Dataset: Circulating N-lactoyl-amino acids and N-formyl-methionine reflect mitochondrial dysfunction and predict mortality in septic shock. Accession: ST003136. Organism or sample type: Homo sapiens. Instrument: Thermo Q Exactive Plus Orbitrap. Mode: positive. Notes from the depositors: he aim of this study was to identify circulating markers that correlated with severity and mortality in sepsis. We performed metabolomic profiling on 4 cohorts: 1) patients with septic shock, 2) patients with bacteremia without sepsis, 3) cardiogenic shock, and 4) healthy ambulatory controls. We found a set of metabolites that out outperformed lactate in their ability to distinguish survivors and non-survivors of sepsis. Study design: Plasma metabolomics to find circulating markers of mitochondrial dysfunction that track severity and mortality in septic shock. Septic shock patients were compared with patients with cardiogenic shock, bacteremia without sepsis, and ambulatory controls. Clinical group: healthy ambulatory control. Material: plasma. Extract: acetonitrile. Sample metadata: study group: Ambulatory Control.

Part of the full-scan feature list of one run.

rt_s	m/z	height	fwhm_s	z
329	514.833	2.6e5	9	-
329	866.706	2.5e5	5	-
329	624.749	2.5e5	9	-
329	236.903	2.4e5	12	-
329	610.717	2.3e5	7	-
329	669.740	2.3e5	7	-
329	390.859	2.3e5	10	-
329	83.222	2.2e5	9	-
329	416.855	2.2e5	8	-
329	526.773	2.2e5	7	-
329	813.725	2.1e5	5	-
329	612.809	2.1e5	8	-
329	315.879	2.1e5	9	-
329	572.780	1.9e5	12	-
329	308.850	1.8e5	10	-
329	534.786	1.8e5	16	-
329	756.682	1.8e5	5	-
329	80.532	1.6e5	5	-
329	639.736	1.5e5	9	-
329	74.083	1.4e5	5	-
329	196.073	1.4e5	8	-
329	333.099	1.3e5	6	-
329	806.805	1.1e5	5	-
329	552.809	9.9e4	6	-
329	338.869	9.7e4	9	-
330	388.860	6.5e5	12	-
330	77.927	5.8e5	14	-
330	432.851	4.4e5	13	-
330	664.981	3.7e5	3	-
330	84.911	3.3e5	17	-
330	265.035	3.1e5	6	-
330	79.990	2.9e5	10	-
330	98.926	2.4e5	16	-
330	708.693	1.9e5	13	-
330	136.071	1.7e5	10	-
330	124.923	1.5e5	15	-
330	123.920	1.3e5	10	-
331	756.839	6.9e5	6	-
331	393.116	6.0e5	5	-
331	136.959	4.6e5	12	-
331	753.829	3.6e5	6	-
331	372.186	3.6e5	5	-
331	431.072	3.4e5	5	-
331	86.060	3.0e5	8	-
331	695.784	2.8e5	10	-
331	758.839	2.4e5	5	-
331	662.859	2.2e5	5	-
331	700.797	2.1e5	5	-
331	894.750	2.1e5	5	-
331	564.882	2.0e5	6	-
331	856.814	2.0e5	5	-
331	365.916	1.8e5	6	-
331	662.816	1.7e5	7	-
331	634.783	1.6e5	10	-
331	234.958	1.6e5	12	-
331	222.900	1.6e5	13	-
331	86.909	1.4e5	16	-
331	121.916	1.4e5	12	-
332	687.888	1.2e6	5	-
332	404.866	1.0e6	6	-
332	319.910	1.0e6	6	-
332	224.943	1.0e6	6	-
332	690.898	9.9e5	5	-
332	491.934	8.2e5	3	-
332	589.911	7.8e5	6	-
332	592.921	7.5e5	5	-
332	292.970	7.0e5	3	-
332	401.856	6.4e5	6	-
332	494.944	6.1e5	6	-
332	221.933	6.1e5	6	-
332	390.947	5.6e5	3	-
332	297.978	5.2e5	3	-
332	502.843	5.1e5	6	-
332	395.955	5.0e5	5	-
332	324.918	4.9e5	6	-
332	689.889	4.8e5	5	-
332	692.898	4.5e5	5	-
332	306.889	4.4e5	6	-
332	366.911	4.1e5	6	-
332	698.796	4.1e5	6	-
332	321.908	3.5e5	6	-
332	406.864	3.5e5	6	-
332	368.927	3.3e5	6	-
332	464.887	2.7e5	6	-
332	562.863	2.6e5	6	-
332	559.853	2.6e5	6	-
332	518.874	2.5e5	6	-
332	172.973	2.5e5	6	-
332	348.957	2.2e5	5	-
332	363.900	2.1e5	6	-
332	406.845	1.8e5	5	-
332	793.762	1.8e5	7	-
332	597.808	1.7e5	9	-
332	504.822	1.6e5	6	-
332	140.918	1.4e5	17	-
332	136.917	1.4e5	14	-
332	223.931	1.1e5	7	-
333	425.001	5.0e5	5	-
333	426.212	3.7e5	5	-
333	499.833	3.5e5	6	-
333	796.774	3.1e5	6	-
333	594.920	2.8e5	5	-
333	504.841	2.8e5	6	-
333	303.879	2.7e5	7	-
333	328.160	2.5e5	6	-
333	94.927	2.4e5	15	-
333	94.926	2.2e5	10	-
333	362.855	2.0e5	6	-
333	520.872	1.8e5	6	-
333	403.854	1.7e5	6	-
333	662.838	1.3e5	5	-
333	176.954	1.0e5	15	-
334	308.984	1.1e6	5	-
334	152.022	1.1e6	5	-
334	343.981	9.2e5	5	-
334	403.943	8.1e5	5	-
334	175.050	7.4e5	5	-
334	213.005	6.8e5	5	-
334	155.041	5.2e5	5	-
334	193.038	3.7e5	5	-
334	245.944	3.7e5	5	-
334	349.089	3.6e5	6	-
334	387.045	3.0e5	6	-
334	248.002	2.8e5	5	-
334	109.917	2.6e5	15	-
334	138.933	2.4e5	6	-
334	176.886	1.5e5	14	-
334	178.865	1.1e5	14	-
336	474.765	2.8e5	7	-
336	227.949	2.7e5	6	-
336	766.714	1.9e5	7	-
336	278.830	1.8e5	9	-
336	414.762	1.4e5	6	-
336	146.081	1.4e5	8	-
336	476.762	1.1e5	6	-
336	634.761	8.8e4	5	-
337	405.079	6.9e5	5	-
337	298.045	6.8e5	5	-
337	182.058	5.9e5	7	-
337	412.764	2.9e5	8	-
337	572.741	1.5e5	16	-
338	208.119	1.1e6	6	-
338	314.787	8.9e5	7	-
338	276.832	5.7e5	8	-
338	378.786	2.2e5	6	-
338	234.840	2.2e5	7	-
338	396.022	2.1e5	5	-
338	205.086	1.5e5	6	-
338	338.832	1.4e5	6	-
338	152.038	1.2e5	6	-
338	251.019	1.0e5	5	-
339	170.092	1.1e6	10	-
339	233.933	8.0e5	5	-
339	232.842	7.8e5	7	-
339	118.061	5.9e5	6	-
339	197.975	5.9e5	5	-
339	376.788	5.6e5	6	-
339	178.951	5.3e5	6	-
339	175.108	4.2e5	5	-
339	361.173	3.7e5	5	-
339	316.785	3.3e5	8	-
339	414.743	2.3e5	5	-
339	476.744	1.9e5	5	-
339	370.754	1.6e5	5	-
339	134.129	1.5e5	6	-
339	124.087	1.3e5	8	-
339	381.284	9.8e4	5	-
339	91.054	8.7e4	5	-
340	172.166	1.0e6	5	-
340	102.091	4.6e5	7	-
340	111.148	4.2e5	4	-
340	144.102	2.8e5	6	-
340	118.123	1.4e5	7	-
340	188.176	1.1e5	8	-
340	100.112	6.6e4	5	-
341	317.056	1.1e6	5	-
341	274.910	6.0e5	5	-
343	122.964	1.2e6	3	-
343	125.021	1.1e6	6	-
343	464.953	1.1e6	3	-
343	357.157	1.0e6	7	-
343	348.100	5.6e5	7	-
343	521.163	3.1e5	10	-
343	176.041	2.6e5	6	-
344	173.030	1.1e6	5	-
344	587.957	9.3e5	5	-
344	534.975	9.3e5	7	2
344	616.977	8.6e5	7	-
344	368.973	8.2e5	10	-
344	657.979	7.9e5	10	-
344	792.965	7.4e5	3	-
344	698.980	6.8e5	10	-
344	439.160	6.3e5	9	-
344	858.993	6.1e5	7	-
344	574.045	5.8e5	5	-
344	669.960	4.4e5	9	-
344	751.963	4.2e5	13	-
344	361.020	3.9e5	10	-
344	156.042	3.5e5	13	-
344	599.937	3.4e5	8	-
